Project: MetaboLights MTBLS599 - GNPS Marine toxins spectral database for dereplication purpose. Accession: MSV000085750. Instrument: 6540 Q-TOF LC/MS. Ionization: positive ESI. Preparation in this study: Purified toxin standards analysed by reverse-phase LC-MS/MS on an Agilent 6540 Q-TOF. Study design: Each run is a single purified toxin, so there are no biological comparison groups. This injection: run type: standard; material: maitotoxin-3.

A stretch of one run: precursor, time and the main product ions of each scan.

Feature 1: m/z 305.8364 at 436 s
62.9282(24)
67.0532(37)
69.0691(32)
70.0648(18)
71.0848(46)
73.0275(22)
73.0456(49)
81.0687(37)
83.0847(23)
85.1002(20)
87.0429(22)
89.0588(100)
91.0535(24)
93.0686(18)
95.0844(44)
109.1003(24)
133.0845(19)
283.2613(35)

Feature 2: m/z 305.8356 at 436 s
62.9284(26)
67.0530(32)
69.0690(36)
71.0483(21)
71.0847(54)
73.0275(18)
73.0458(50)
77.0377(24)
81.0688(33)
83.0851(27)
85.1002(28)
87.0433(22)
89.0588(100)
91.0532(20)
95.0845(34)
109.1002(23)
133.0851(29)
283.2619(33)

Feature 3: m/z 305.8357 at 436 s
62.9286(27)
67.0533(44)
69.0692(39)
70.0648(20)
71.0483(24)
71.0847(54)
73.0279(18)
73.0459(73)
81.0689(36)
83.0846(22)
85.0999(21)
87.0431(25)
89.0589(100)
93.0694(18)
95.0845(39)
109.1002(22)
133.0850(19)
283.2610(34)

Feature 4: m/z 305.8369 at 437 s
62.9281(23)
67.0536(29)
69.0693(26)
70.0652(19)
71.0849(41)
73.0282(18)
73.0459(100)
77.0379(18)
79.0536(17)
81.0690(24)
83.0845(23)
89.0591(83)
91.0533(17)
95.0847(27)
109.1000(17)
133.0848(19)
207.0307(18)
283.2622(28)

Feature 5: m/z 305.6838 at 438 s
62.9281(13)
67.0537(17)
69.0693(14)
70.0641(13)
71.0486(10)
71.0848(25)
73.0461(100)
81.0691(14)
85.1003(10)
87.0433(10)
89.0588(43)
91.0534(11)
95.0845(17)
109.0999(11)
147.0643(18)
207.0306(19)
281.0482(10)
283.2613(11)

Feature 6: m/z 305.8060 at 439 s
62.9220(13)
67.0468(15)
69.0622(16)
70.0579(10)
71.0778(20)
73.0389(100)
77.0302(12)
81.0607(16)
83.0763(11)
85.0915(10)
89.0501(40)
91.0442(10)
95.0752(14)
109.0887(10)
147.0499(16)
207.0102(15)
281.0219(10)
283.2325(12)

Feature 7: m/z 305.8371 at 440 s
62.9281(18)
67.0535(22)
69.0692(24)
71.0848(31)
73.0460(100)
81.0689(25)
83.0849(16)
85.1002(14)
87.0435(13)
89.0589(60)
95.0845(21)
109.1001(16)
133.0848(13)
147.0647(16)
207.0303(15)
266.9969(14)
281.0498(14)
283.2610(18)

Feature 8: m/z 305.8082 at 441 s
60.0748(24)
62.9225(17)
67.0474(22)
69.0631(23)
70.0581(15)
71.0421(16)
71.0785(30)
73.0395(100)
81.0619(23)
83.0773(21)
87.0354(18)
89.0509(67)
95.0762(24)
109.0901(17)
207.0120(17)
266.9728(17)
281.0237(18)
283.2363(22)

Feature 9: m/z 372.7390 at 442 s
60.0801(19)
67.0535(23)
69.0693(26)
70.0648(15)
71.0848(33)
73.0278(14)
73.0462(100)
81.0688(21)
83.0841(16)
85.1000(14)
89.0588(59)
91.0532(13)
95.0850(21)
133.0850(13)
266.9970(16)
281.0496(17)
283.2617(19)
309.2774(13)

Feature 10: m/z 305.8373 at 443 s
60.0800(25)
62.9284(15)
67.0535(24)
69.0692(24)
71.0850(33)
73.0461(100)
77.0379(14)
81.0686(23)
83.0845(14)
85.1006(15)
87.0434(16)
89.0588(66)
95.0847(21)
109.1002(14)
207.0302(15)
266.9976(17)
281.0492(19)
283.2621(17)

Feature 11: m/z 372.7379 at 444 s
60.0801(21)
62.9283(22)
67.0533(26)
69.0691(27)
70.0646(16)
71.0486(15)
71.0848(41)
73.0275(19)
73.0463(100)
81.0689(26)
83.0845(20)
85.1002(20)
89.0588(83)
95.0847(29)
109.1000(20)
133.0866(16)
283.2621(22)
309.2771(19)

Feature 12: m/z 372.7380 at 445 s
62.9284(31)
67.0533(45)
69.0688(37)
70.0651(30)
71.0482(25)
71.0848(50)
73.0281(26)
73.0459(85)
81.0692(32)
83.0850(21)
85.1003(25)
87.0432(25)
89.0586(100)
91.0532(22)
95.0847(37)
109.1001(21)
133.0857(25)
283.2610(29)

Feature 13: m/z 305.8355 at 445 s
62.9283(32)
67.0533(36)
69.0691(40)
70.0647(25)
71.0487(26)
71.0849(65)
73.0277(29)
73.0459(70)
77.0377(26)
81.0690(44)
83.0843(25)
85.1004(23)
87.0431(25)
89.0586(100)
95.0844(30)
109.1001(26)
133.0845(23)
283.2616(29)

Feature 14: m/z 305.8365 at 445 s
62.9283(26)
67.0534(35)
69.0691(47)
70.0647(24)
71.0846(51)
73.0278(27)
73.0459(64)
77.0378(27)
79.0536(27)
81.0693(38)
83.0846(32)
87.0432(28)
89.0588(100)
91.0535(29)
95.0846(33)
109.1000(27)
133.0844(27)
283.2614(32)

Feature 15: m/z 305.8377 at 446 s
62.9281(30)
67.0534(33)
69.0695(35)
71.0486(22)
71.0849(52)
73.0276(24)
73.0460(54)
77.0383(25)
79.0530(23)
81.0689(41)
83.0848(25)
87.0430(25)
89.0589(100)
91.0535(26)
93.0687(21)
95.0846(35)
109.1003(23)
283.2617(31)

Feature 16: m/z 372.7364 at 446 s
62.9284(29)
67.0532(39)
69.0690(46)
70.0651(25)
71.0487(21)
71.0848(50)
73.0274(25)
73.0460(50)
77.0378(20)
81.0688(37)
83.0847(29)
85.0998(25)
87.0431(20)
89.0589(100)
91.0534(24)
95.0844(38)
109.0998(22)
283.2617(26)

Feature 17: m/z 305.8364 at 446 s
62.9283(28)
67.0535(37)
69.0692(40)
70.0646(19)
71.0852(56)
73.0275(22)
73.0459(31)
77.0378(24)
81.0692(30)
83.0846(23)
85.1002(27)
87.0435(22)
89.0590(100)
91.0535(25)
95.0844(43)
109.1002(24)
133.0842(21)
283.2621(30)

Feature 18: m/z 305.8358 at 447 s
62.9282(25)
67.0537(38)
69.0696(41)
70.0647(21)
71.0854(57)
73.0274(22)
73.0459(39)
77.0376(26)
81.0693(33)
83.0845(32)
85.1003(21)
87.0428(21)
89.0588(100)
91.0533(23)
95.0845(36)
109.1002(20)
133.0852(27)
283.2628(34)

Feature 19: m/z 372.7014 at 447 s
62.9221(38)
67.0469(37)
69.0624(44)
71.0779(49)
73.0207(28)
73.0386(31)
77.0303(29)
79.0460(26)
81.0611(41)
83.0765(31)
85.0918(27)
87.0349(23)
89.0502(100)
91.0446(25)
95.0751(41)
109.0895(23)
133.0723(29)
283.2337(34)

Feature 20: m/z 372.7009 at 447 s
62.9221(39)
67.0470(35)
69.0621(43)
70.0577(22)
71.0415(24)
71.0778(57)
73.0202(24)
73.0387(40)
77.0302(23)
81.0611(37)
83.0767(36)
85.0921(23)
89.0502(100)
91.0445(24)
95.0751(35)
109.0897(27)
133.0740(22)
283.2343(30)

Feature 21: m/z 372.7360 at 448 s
62.9283(33)
67.0536(33)
69.0692(43)
70.0646(21)
71.0846(51)
73.0275(24)
73.0459(34)
77.0377(20)
81.0691(34)
83.0846(32)
85.1007(21)
87.0435(31)
89.0587(100)
91.0531(23)
95.0847(31)
109.0993(24)
133.0857(23)
283.2614(27)

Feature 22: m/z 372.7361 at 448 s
62.9283(24)
67.0535(29)
69.0690(41)
70.0643(19)
71.0486(19)
71.0849(43)
73.0460(34)
77.0379(23)
81.0692(29)
83.0848(27)
87.0434(20)
89.0591(100)
91.0531(20)
93.0684(18)
95.0846(34)
109.1003(17)
133.0843(18)
283.2612(32)

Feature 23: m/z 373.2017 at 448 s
62.9220(36)
67.0468(45)
69.0620(42)
70.0585(23)
71.0777(59)
73.0205(25)
73.0387(49)
77.0300(23)
79.0458(22)
81.0610(39)
83.0767(24)
87.0345(27)
89.0498(100)
91.0443(27)
95.0754(50)
109.0893(31)
133.0727(25)
283.2332(39)

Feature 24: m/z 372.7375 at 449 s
62.9284(33)
67.0534(41)
69.0688(36)
70.0644(22)
71.0484(21)
71.0846(52)
73.0280(26)
73.0458(40)
77.0379(23)
79.0532(20)
81.0687(37)
83.0843(30)
85.1001(29)
89.0589(100)
95.0847(43)
109.0999(28)
133.0856(24)
283.2617(28)

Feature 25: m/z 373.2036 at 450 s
62.9219(33)
67.0467(42)
69.0619(35)
70.0578(23)
71.0777(51)
73.0205(24)
73.0386(47)
77.0303(23)
79.0455(24)
81.0608(34)
83.0766(33)
85.0922(23)
87.0349(25)
89.0500(100)
95.0751(35)
109.0888(24)
133.0722(25)
283.2330(30)

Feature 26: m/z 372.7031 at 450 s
62.9225(32)
67.0473(45)
69.0629(35)
71.0418(23)
71.0783(56)
73.0390(41)
77.0303(24)
79.0457(21)
81.0616(44)
83.0770(30)
85.0924(27)
87.0349(25)
89.0505(100)
95.0754(45)
97.0909(20)
109.0897(27)
133.0723(24)
283.2343(29)

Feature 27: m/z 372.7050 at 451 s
62.9225(32)
67.0474(37)
69.0630(38)
70.0588(26)
71.0424(24)
71.0785(41)
73.0395(40)
77.0313(26)
79.0465(22)
81.0620(35)
83.0775(28)
85.0927(21)
87.0357(21)
89.0513(100)
91.0448(22)
95.0763(47)
133.0735(23)
283.2371(30)

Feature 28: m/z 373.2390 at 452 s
62.9280(27)
67.0533(31)
69.0693(34)
70.0643(21)
71.0847(46)
73.0274(23)
73.0460(32)
77.0384(20)
81.0694(38)
83.0845(28)
85.1006(23)
87.0431(19)
89.0588(100)
91.0536(21)
95.0843(37)
109.0999(24)
133.0858(22)
283.2613(27)

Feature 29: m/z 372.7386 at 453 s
62.9282(29)
67.0534(33)
69.0688(27)
70.0640(23)
71.0845(38)
73.0274(20)
73.0456(30)
77.0377(23)
79.0533(19)
81.0692(33)
83.0847(24)
85.1000(27)
87.0430(21)
89.0592(100)
95.0845(36)
109.1001(22)
133.0853(25)
283.2610(28)

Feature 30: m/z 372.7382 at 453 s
62.9281(31)
67.0531(37)
69.0690(37)
70.0645(20)
71.0486(18)
71.0850(47)
73.0457(28)
77.0377(21)
81.0692(29)
83.0844(24)
85.1003(22)
87.0437(20)
89.0590(100)
91.0536(22)
95.0843(40)
109.1001(23)
133.0849(23)
283.2614(30)

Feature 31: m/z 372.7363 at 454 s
62.9284(31)
67.0536(35)
69.0690(37)
70.0641(23)
71.0486(24)
71.0851(53)
73.0276(25)
73.0455(27)
77.0375(22)
81.0692(26)
83.0848(23)
85.1000(29)
87.0428(27)
89.0585(100)
95.0846(38)
109.0994(24)
133.0846(25)
283.2614(33)

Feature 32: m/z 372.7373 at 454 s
62.9282(41)
67.0535(32)
69.0694(30)
70.0646(23)
71.0846(46)
73.0458(24)
77.0378(22)
79.0536(23)
81.0686(35)
83.0845(25)
85.1003(22)
87.0436(21)
89.0590(100)
91.0534(23)
95.0848(33)
109.1001(23)
133.0854(22)
283.2608(31)

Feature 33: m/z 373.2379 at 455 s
62.9282(40)
67.0530(42)
69.0692(38)
70.0645(27)
71.0482(25)
71.0850(56)
73.0277(22)
73.0458(26)
77.0377(22)
81.0687(31)
83.0849(23)
85.1004(27)
87.0434(22)
89.0586(100)
91.0531(22)
95.0845(40)
109.0998(29)
283.2616(36)

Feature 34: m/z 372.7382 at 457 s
62.9284(29)
67.0533(33)
69.0693(38)
70.0645(29)
71.0486(20)
71.0845(45)
73.0275(25)
73.0459(27)
77.0379(25)
81.0690(36)
83.0847(26)
85.1006(25)
87.0435(21)
89.0590(100)
91.0531(21)
95.0845(35)
133.0855(22)
283.2608(29)

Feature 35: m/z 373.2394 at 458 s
62.9285(37)
67.0537(40)
69.0691(37)
70.0645(24)
71.0846(44)
73.0278(24)
73.0458(24)
77.0379(24)
81.0691(30)
83.0850(26)
85.1000(22)
87.0426(23)
89.0588(100)
91.0533(25)
95.0846(30)
109.0999(25)
133.0854(27)
283.2620(27)

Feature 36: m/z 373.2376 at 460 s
62.9284(38)
67.0537(41)
69.0692(36)
70.0647(21)
71.0484(24)
71.0849(43)
73.0278(21)
73.0459(51)
77.0382(23)
81.0688(36)
83.0845(27)
87.0433(21)
89.0588(100)
91.0532(24)
95.0843(35)
109.0998(25)
133.0852(28)
283.2613(31)

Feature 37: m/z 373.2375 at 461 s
62.9281(24)
67.0536(54)
69.0692(46)
70.0645(27)
71.0482(43)
71.0851(57)
73.0273(24)
73.0460(80)
77.0376(24)
81.0688(46)
83.0842(35)
85.1005(29)
87.0428(24)
89.0590(100)
91.0536(25)
95.0843(50)
109.0998(32)
197.0784(26)

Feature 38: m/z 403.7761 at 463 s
62.9225(28)
67.0471(55)
69.0628(59)
71.0415(50)
71.0780(71)
73.0389(60)
77.0305(26)
81.0613(65)
83.0764(44)
85.0923(37)
89.0503(100)
91.0445(31)
95.0758(61)
97.0907(29)
109.0892(30)
197.0602(45)
283.2342(32)
383.1011(71)

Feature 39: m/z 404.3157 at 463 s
67.0532(69)
69.0692(60)
71.0486(46)
71.0847(75)
73.0459(61)
79.0532(25)
81.0689(65)
83.0847(39)
85.1005(40)
87.0430(26)
89.0587(100)
91.0534(30)
95.0845(62)
97.1003(29)
109.0995(40)
197.0795(42)
283.2615(29)
383.1377(71)

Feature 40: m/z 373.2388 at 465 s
62.9282(34)
67.0535(58)
69.0690(49)
71.0483(37)
71.0845(61)
73.0459(94)
77.0379(30)
79.0538(28)
81.0688(60)
83.0842(43)
85.1002(32)
89.0588(100)
91.0534(28)
93.0686(37)
95.0846(61)
109.0997(46)
133.0857(27)
283.2615(31)

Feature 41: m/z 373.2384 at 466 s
62.9284(20)
67.0536(34)
69.0690(31)
70.0652(16)
71.0483(18)
71.0849(45)
73.0461(100)
77.0380(16)
81.0691(37)
83.0849(20)
85.1002(22)
89.0588(66)
91.0533(22)
95.0846(31)
97.1000(18)
109.1000(22)
133.0866(16)
283.2616(22)

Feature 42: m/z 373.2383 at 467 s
62.9284(20)
67.0534(27)
69.0687(24)
70.0650(16)
71.0483(15)
71.0848(32)
73.0461(100)
77.0377(18)
81.0693(23)
83.0846(18)
85.1003(18)
89.0588(65)
95.0846(22)
109.0995(17)
133.0852(16)
207.0306(15)
266.9980(16)
283.2613(21)

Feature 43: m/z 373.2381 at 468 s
62.9281(26)
67.0534(24)
69.0691(24)
70.0646(15)
71.0487(15)
71.0853(30)
73.0278(21)
73.0462(100)
77.0377(18)
81.0691(28)
83.0842(14)
87.0432(18)
89.0590(64)
91.0530(17)
95.0843(29)
109.1000(15)
147.0636(14)
283.2608(21)

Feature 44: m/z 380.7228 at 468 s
60.0442(16)
62.9282(27)
67.0531(28)
69.0694(30)
70.0646(14)
71.0485(16)
71.0847(36)
73.0462(100)
77.0376(16)
81.0688(32)
83.0845(15)
85.1001(17)
89.0591(70)
91.0535(17)
93.0686(16)
95.0846(26)
109.0999(16)
283.2614(25)

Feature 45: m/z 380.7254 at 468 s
60.0438(16)
62.9283(23)
67.0534(38)
69.0693(30)
70.0644(20)
71.0488(21)
71.0850(29)
73.0460(100)
77.0381(16)
81.0690(23)
83.0849(23)
85.1010(18)
87.0436(20)
89.0590(72)
91.0531(15)
95.0848(27)
133.0842(19)
283.2614(28)

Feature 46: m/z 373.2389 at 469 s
62.9282(34)
67.0537(31)
69.0691(30)
70.0650(21)
71.0487(21)
71.0847(38)
73.0280(23)
73.0461(100)
81.0691(30)
83.0845(23)
85.1001(22)
87.0432(26)
88.0746(18)
89.0588(97)
91.0532(21)
95.0842(28)
109.1004(21)
283.2622(26)

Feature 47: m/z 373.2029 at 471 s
62.9221(31)
67.0474(31)
69.0626(29)
71.0781(47)
73.0206(20)
73.0391(43)
77.0301(21)
81.0609(30)
83.0764(24)
85.0920(20)
87.0347(23)
88.0660(21)
89.0503(100)
91.0445(19)
95.0747(32)
109.0890(24)
133.0730(22)
283.2336(29)

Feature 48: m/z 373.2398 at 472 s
62.9283(50)
67.0534(48)
69.0692(45)
70.0643(26)
71.0481(27)
71.0844(55)
73.0459(35)
77.0378(24)
81.0689(41)
83.0849(27)
85.1001(27)
87.0436(25)
89.0587(100)
91.0536(27)
93.0691(26)
95.0843(42)
133.0866(23)
283.2618(32)

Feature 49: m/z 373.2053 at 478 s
62.9225(39)
67.0471(31)
69.0628(38)
70.0584(21)
71.0418(23)
71.0785(54)
73.0390(50)
77.0306(21)
81.0616(38)
83.0770(22)
85.0927(22)
87.0351(28)
89.0507(100)
91.0450(22)
95.0761(33)
133.0726(21)
283.2353(28)
311.2649(21)

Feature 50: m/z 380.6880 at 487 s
60.0381(57)
62.9226(34)
67.0471(36)
69.0628(39)
70.0581(25)
71.0416(24)
71.0783(39)
73.0211(23)
73.0391(91)
81.0612(37)
83.0768(22)
85.0922(22)
87.0350(28)
89.0504(100)
91.0446(24)
95.0756(36)
109.0896(22)
283.2352(26)

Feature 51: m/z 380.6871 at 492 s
62.9224(44)
67.0470(41)
69.0618(34)
70.0573(31)
71.0420(22)
71.0778(44)
73.0202(24)
73.0387(50)
77.0299(26)
81.0609(46)
83.0769(30)
87.0347(24)
89.0503(100)
91.0440(25)
95.0750(34)
133.0727(24)
283.2337(29)
311.2626(21)

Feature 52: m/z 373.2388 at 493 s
62.9283(47)
67.0539(44)
69.0691(44)
70.0645(30)
71.0486(23)
71.0850(48)
73.0280(23)
73.0459(53)
77.0377(28)
81.0692(40)
83.0845(36)
87.0434(35)
89.0589(100)
95.0845(34)
109.0999(23)
133.0849(25)
283.2622(30)
311.2923(24)

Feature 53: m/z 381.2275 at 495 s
62.9284(36)
64.9266(20)
67.0534(43)
69.0692(38)
70.0649(25)
71.0849(47)
73.0456(41)
81.0690(34)
83.0844(25)
85.1006(21)
87.0433(29)
89.0591(100)
91.0537(20)
95.0843(44)
97.1008(20)
109.0993(20)
133.0844(20)
283.2611(25)

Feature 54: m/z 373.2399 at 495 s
62.9286(48)
67.0533(36)
69.0690(32)
70.0648(25)
71.0486(26)
71.0845(39)
73.0280(22)
73.0457(44)
81.0690(33)
83.0845(24)
87.0436(24)
89.0593(100)
91.0535(23)
93.0690(22)
95.0847(38)
109.1004(25)
133.0861(22)
283.2615(30)

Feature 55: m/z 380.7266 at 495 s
62.9284(43)
67.0534(38)
69.0695(46)
70.0647(28)
71.0484(24)
71.0850(44)
73.0276(30)
73.0458(57)
77.0381(26)
81.0688(45)
83.0848(25)
89.0589(100)
91.0529(26)
95.0842(39)
97.0998(21)
109.0998(30)
283.2614(26)
311.2932(21)

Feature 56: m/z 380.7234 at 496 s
62.9283(43)
67.0535(38)
69.0691(31)
70.0648(26)
71.0486(21)
71.0848(49)
73.0458(41)
77.0380(24)
79.0537(21)
81.0692(38)
83.0850(22)
87.0434(23)
89.0588(100)
93.0686(20)
95.0844(29)
109.1004(24)
283.2613(30)
311.2933(23)

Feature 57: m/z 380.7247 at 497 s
62.9285(52)
67.0532(37)
69.0693(33)
70.0646(26)
71.0484(24)
71.0849(47)
73.0278(22)
73.0457(47)
77.0381(22)
79.0538(23)
81.0691(37)
83.0849(27)
87.0429(27)
89.0589(100)
91.0532(23)
95.0846(34)
283.2613(30)
311.2931(22)

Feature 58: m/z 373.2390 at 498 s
62.9280(48)
67.0534(33)
69.0690(49)
70.0646(28)
71.0481(24)
71.0847(41)
73.0280(23)
73.0460(46)
77.0377(26)
81.0691(39)
83.0841(20)
85.1003(18)
87.0433(25)
89.0589(100)
91.0536(23)
95.0851(29)
283.2611(26)
311.2916(22)

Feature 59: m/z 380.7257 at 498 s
62.9284(47)
67.0533(34)
69.0692(34)
70.0646(24)
71.0849(52)
73.0278(24)
73.0457(47)
77.0375(24)
81.0688(40)
83.0843(22)
85.1005(22)
89.0588(100)
91.0533(24)
95.0847(45)
109.0999(23)
133.0863(23)
283.2626(28)
311.2922(24)

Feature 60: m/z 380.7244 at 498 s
62.9284(40)
67.0536(34)
69.0691(36)
70.0646(30)
71.0483(25)
71.0852(38)
73.0274(25)
73.0464(57)
77.0376(23)
81.0691(36)
83.0843(21)
85.1005(25)
87.0434(28)
89.0590(100)
91.0536(23)
95.0843(38)
133.0856(21)
283.2620(29)

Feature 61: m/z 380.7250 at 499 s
62.9280(46)
67.0535(47)
69.0693(39)
70.0644(30)
71.0483(24)
71.0844(44)
73.0275(28)
73.0457(59)
77.0378(26)
81.0689(42)
83.0845(31)
85.1004(24)
87.0431(23)
89.0590(100)
91.0539(25)
95.0846(30)
283.2612(32)
311.2914(25)

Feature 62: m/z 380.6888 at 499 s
62.9226(40)
67.0474(35)
69.0626(38)
70.0577(24)
71.0783(54)
73.0390(57)
79.0456(24)
81.0613(31)
83.0769(32)
85.0925(21)
87.0346(24)
89.0503(100)
91.0450(22)
95.0755(43)
109.0896(19)
133.0730(22)
283.2350(25)
311.2629(22)

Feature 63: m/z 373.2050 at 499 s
62.9222(48)
67.0469(46)
69.0629(41)
70.0587(22)
71.0414(25)
71.0783(44)
73.0390(67)
77.0303(25)
81.0614(23)
83.0769(29)
85.0921(24)
87.0347(28)
89.0502(100)
95.0752(46)
109.0893(28)
133.0710(24)
283.2345(33)
311.2620(26)

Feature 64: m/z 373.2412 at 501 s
62.9282(45)
67.0536(38)
69.0690(39)
70.0644(31)
71.0484(25)
71.0849(42)
73.0275(23)
73.0462(54)
77.0370(23)
81.0691(38)
83.0847(27)
85.1002(23)
87.0430(25)
89.0589(100)
95.0842(41)
109.0998(24)
283.2626(30)
311.2924(31)

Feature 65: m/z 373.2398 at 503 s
62.9282(44)
67.0534(38)
69.0692(35)
70.0646(26)
71.0848(51)
73.0279(22)
73.0457(42)
77.0377(26)
79.0538(22)
81.0688(39)
83.0845(26)
85.1004(23)
89.0588(100)
95.0843(39)
97.1001(21)
109.0997(29)
283.2619(23)
311.2925(29)

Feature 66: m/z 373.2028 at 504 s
62.9221(40)
67.0471(47)
69.0625(41)
70.0580(27)
71.0416(24)
71.0783(56)
73.0389(32)
77.0305(27)
81.0609(47)
83.0766(30)
85.0922(23)
87.0353(28)
89.0504(100)
91.0451(23)
95.0758(35)
109.0898(26)
283.2352(31)
311.2628(31)

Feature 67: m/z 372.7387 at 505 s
62.9284(38)
67.0536(43)
69.0692(56)
71.0481(25)
71.0846(51)
73.0454(32)
77.0381(26)
79.0533(26)
81.0689(46)
83.0846(33)
87.0434(27)
89.0587(100)
91.0533(27)
95.0845(56)
109.1003(34)
133.0855(25)
283.2620(33)
311.2924(28)

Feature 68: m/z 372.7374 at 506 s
62.9282(35)
67.0535(51)
69.0691(53)
70.0647(27)
71.0481(30)
71.0850(52)
73.0458(31)
77.0378(23)
79.0534(32)
81.0692(59)
83.0848(34)
85.1002(22)
87.0431(25)
89.0590(100)
91.0533(27)
95.0846(49)
109.1003(31)
283.2614(28)

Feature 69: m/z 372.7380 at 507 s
62.9281(40)
67.0537(59)
69.0691(63)
70.0645(29)
71.0483(31)
71.0849(57)
73.0459(36)
79.0534(28)
81.0691(62)
83.0846(40)
85.1002(28)
87.0432(30)
89.0588(100)
91.0533(37)
93.0686(32)
95.0846(73)
109.1000(45)
283.2617(37)

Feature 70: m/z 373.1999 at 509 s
62.9221(48)
67.0466(77)
69.0620(60)
70.0577(30)
71.0412(31)
71.0778(70)
73.0385(36)
77.0305(33)
79.0456(31)
81.0610(58)
83.0766(49)
85.0917(31)
87.0344(36)
89.0499(100)
95.0750(75)
109.0893(37)
283.2336(30)
311.2613(32)

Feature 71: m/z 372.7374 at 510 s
62.9281(42)
67.0534(45)
69.0695(45)
70.0648(31)
71.0482(30)
71.0848(52)
73.0456(25)
79.0532(24)
81.0695(42)
83.0847(32)
85.1007(24)
89.0588(100)
91.0534(26)
95.0843(45)
109.0998(34)
133.0848(27)
283.2617(26)
311.2918(25)

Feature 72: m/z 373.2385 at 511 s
62.9284(42)
67.0534(51)
69.0691(46)
71.0488(24)
71.0849(46)
73.0277(25)
73.0456(27)
81.0689(40)
83.0845(31)
85.1002(23)
87.0436(29)
89.0588(100)
91.0533(28)
95.0849(40)
97.1002(22)
109.0999(34)
283.2617(36)
311.2921(24)

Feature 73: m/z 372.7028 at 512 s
62.9222(45)
67.0469(37)
69.0626(38)
71.0779(60)
73.0389(23)
77.0305(24)
79.0461(22)
81.0615(35)
83.0772(28)
85.0921(23)
87.0354(25)
89.0505(100)
91.0449(25)
95.0755(37)
109.0897(25)
133.0724(22)
283.2351(32)
311.2638(23)

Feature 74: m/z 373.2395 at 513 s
62.9283(46)
67.0535(40)
69.0689(42)
70.0652(32)
71.0483(22)
71.0849(56)
73.0461(33)
77.0382(32)
81.0692(36)
83.0844(31)
85.1002(25)
87.0435(24)
89.0588(100)
91.0529(24)
95.0843(40)
109.1003(29)
133.0846(22)
283.2618(40)
